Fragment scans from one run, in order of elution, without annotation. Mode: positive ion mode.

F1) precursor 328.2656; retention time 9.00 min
(304.2293,161); (286.2186,100); (117.0730,185); (98.9844,521); (93.0369,297); (76.0261,34); (75.0266,1000)

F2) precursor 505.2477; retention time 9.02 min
(505.2467,1000); (468.7061,65); (369.3565,56); (359.9530,59); (287.7802,54); (235.2450,56); (130.1588,173); (105.0211,41); (51.0780,37)

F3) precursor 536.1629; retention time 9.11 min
(344.9734,99); (319.6949,79); (299.0610,1000); (282.0513,89); (281.0508,486); (149.0447,364); (90.0216,64); (74.8799,66); (73.0474,62)

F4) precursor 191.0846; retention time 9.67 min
(191.0849,1000); (151.0270,25); (150.0262,411); (149.0229,297); (119.0492,97); (113.9372,16); (101.0597,23); (90.0223,15); (59.0498,204); (57.0704,19)

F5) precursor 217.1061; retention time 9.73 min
(217.1050,1000); (199.0950,52); (173.0803,758); (155.0696,820); (135.9255,55); (111.1169,255); (111.0439,450); (90.0249,43); (83.0495,87); (69.0704,433)

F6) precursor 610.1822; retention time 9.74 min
(355.0685,975); (299.0611,614); (285.0089,1000); (268.9769,469); (239.0942,599); (221.0839,486); (167.0555,281); (149.0450,334); (91.0575,570); (73.0473,929)

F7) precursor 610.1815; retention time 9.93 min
(355.0681,1000); (299.0606,549); (285.0082,852); (281.0511,272); (268.9774,561); (239.0934,537); (221.0834,544); (149.0442,472); (91.0578,391); (73.0473,964)

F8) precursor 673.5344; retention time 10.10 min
(360.2390,50); (328.2669,106); (304.2294,252); (286.2191,147); (117.0731,388); (93.0369,256); (75.0266,1000)

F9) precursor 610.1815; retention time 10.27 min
(355.0680,1000); (299.0606,436); (285.0085,859); (281.0505,245); (268.9772,334); (239.0939,451); (221.0837,461); (149.0444,334); (91.0577,306); (73.0472,848)

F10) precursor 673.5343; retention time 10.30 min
(328.2647,81); (304.2288,234); (286.2187,158); (117.0729,383); (93.0369,283); (75.0265,1000)

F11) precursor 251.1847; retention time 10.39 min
(149.0228,1000); (101.0601,113); (70.8930,40); (59.0498,585)

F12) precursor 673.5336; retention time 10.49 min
(328.2660,90); (304.2289,204); (286.2186,190); (117.0729,372); (93.0369,257); (75.0265,1000)

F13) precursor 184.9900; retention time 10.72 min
(169.0791,70); (168.1019,44); (167.0993,1000); (143.0631,650); (117.9797,97); (99.9693,105); (93.0369,123); (75.0265,305); (69.0453,269); (57.0706,47)

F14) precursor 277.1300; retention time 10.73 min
(158.0531,66); (157.0494,1000); (133.0495,133); (129.0181,159); (115.0391,157); (105.0180,47)

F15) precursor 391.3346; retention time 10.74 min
(304.2281,212); (286.2188,66); (200.9729,38); (150.0269,70); (149.0228,1000); (117.0729,159); (114.0913,55); (93.0368,51); (75.0265,382); (71.0858,41)

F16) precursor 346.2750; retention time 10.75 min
(305.2321,69); (304.2292,418); (287.2216,76); (286.2188,497); (242.2291,56); (230.2102,52); (117.0729,193); (93.0369,209); (76.0261,31); (75.0266,1000)

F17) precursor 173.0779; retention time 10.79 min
(173.0775,1000); (149.8113,75); (148.8157,105); (109.1013,125); (95.0861,72); (93.0119,60); (90.0253,95); (56.0503,47); (53.0471,53); (53.0437,50)

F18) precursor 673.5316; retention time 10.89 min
(360.2379,35); (328.2660,101); (304.2290,181); (286.2188,132); (267.1229,48); (133.0863,38); (117.0730,422); (93.0370,312); (89.0600,91); (75.0266,1000)

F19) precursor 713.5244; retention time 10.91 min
(489.5206,32); (369.2610,132); (368.2577,1000); (133.0854,34); (89.0600,170)

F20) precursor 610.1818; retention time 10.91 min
(355.0676,1000); (299.0607,555); (285.0088,907); (281.0503,229); (268.9775,402); (239.0943,473); (221.0838,489); (149.0444,389); (91.0577,373); (73.0473,884)

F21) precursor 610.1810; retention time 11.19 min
(355.0680,1000); (299.0606,516); (285.0088,802); (268.9772,368); (239.0942,474); (221.0838,584); (167.0548,236); (149.0444,299); (91.0577,265); (73.0473,785)

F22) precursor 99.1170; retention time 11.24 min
(83.0861,569); (65.4205,223); (60.7925,197); (59.0496,1000); (52.6361,186); (50.6381,213)

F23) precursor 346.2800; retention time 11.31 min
(305.2317,131); (304.2293,860); (287.2209,81); (286.2188,513); (230.2108,62); (117.0730,316); (93.0369,300); (76.0260,37); (75.0266,1000)

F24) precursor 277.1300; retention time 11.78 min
(157.0491,1000); (139.0031,35); (133.0491,55); (129.0181,164); (115.0388,171); (105.0183,46)

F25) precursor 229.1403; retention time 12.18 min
(229.1405,1000); (187.2252,103); (138.0396,56); (136.0249,60); (129.9225,52); (95.0857,104); (83.0426,53)

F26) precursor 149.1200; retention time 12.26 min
(121.0284,966); (113.9389,56); (73.0653,1000); (59.0496,364)

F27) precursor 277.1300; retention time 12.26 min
(157.0491,1000); (133.0492,103); (129.0182,141); (115.0392,164); (105.0184,34)

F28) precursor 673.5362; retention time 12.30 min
(328.2646,161); (304.2294,244); (286.2207,152); (263.7376,61); (200.2481,43); (149.0447,49); (117.0729,384); (113.9350,42); (93.0370,198); (75.0265,1000)

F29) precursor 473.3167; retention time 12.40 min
(455.7435,93); (361.1903,1000); (305.1290,321); (180.1003,70); (145.8243,62); (115.8649,70); (114.0914,146); (72.9202,52); (54.9428,48)

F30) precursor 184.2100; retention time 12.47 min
(169.0792,81); (167.0994,1000); (143.0631,740); (93.0372,124); (75.0266,271); (69.0705,31); (69.0453,223)

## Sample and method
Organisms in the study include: Bacteria, Fungi
Acquired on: Q Exactive Plus
This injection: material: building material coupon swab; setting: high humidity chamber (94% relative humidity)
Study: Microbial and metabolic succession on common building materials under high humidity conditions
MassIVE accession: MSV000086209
